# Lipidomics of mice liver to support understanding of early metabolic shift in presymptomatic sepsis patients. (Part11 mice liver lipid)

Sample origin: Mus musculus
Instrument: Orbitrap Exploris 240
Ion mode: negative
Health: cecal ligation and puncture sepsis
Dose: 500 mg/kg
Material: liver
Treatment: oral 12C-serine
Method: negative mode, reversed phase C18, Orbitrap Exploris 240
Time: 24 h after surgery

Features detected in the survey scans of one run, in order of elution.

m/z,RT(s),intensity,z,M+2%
737.995,207,8.8e4,1,41
416.074,209,6.2e4,-,-
815.487,209,7.5e4,1,-
681.078,213,1.5e5,1,37
621.111,216,8.7e4,1,38
242.898,220,6.5e4,-,-
328.880,223,7.6e4,-,-
384.875,223,7.5e4,-,-
203.074,223,2.9e5,-,-
774.143,223,2.6e5,1,-
844.013,223,2.5e5,1,-
834.041,223,2.4e5,2,-
815.154,223,1.9e5,-,-
845.061,223,1.4e5,-,-
843.061,223,1.3e5,-,-
855.053,223,1.3e5,-,-
854.055,223,1.3e5,-,-
856.055,223,1.1e5,-,-
554.869,223,1.1e5,-,-
806.042,223,1.0e5,-,-
424.911,223,9.7e4,-,-
850.007,223,9.2e4,-,-
326.188,223,8.2e4,-,-
259.934,223,7.8e4,-,-
436.877,223,7.7e4,-,-
957.105,223,7.4e4,-,-
755.174,224,3.6e5,1,31
771.146,224,3.6e5,1,91
240.059,224,3.2e5,-,-
1456.238,224,3.2e5,1,-
867.128,224,3.1e5,1,79
297.047,224,2.9e5,-,-
746.168,224,2.6e5,1,59
868.049,224,2.3e5,-,-
857.057,224,2.1e5,-,-
816.155,224,2.0e5,1,-
241.057,224,1.7e5,-,-
224.028,224,1.7e5,-,-
807.042,224,1.4e5,-,-
763.156,224,1.3e5,-,-
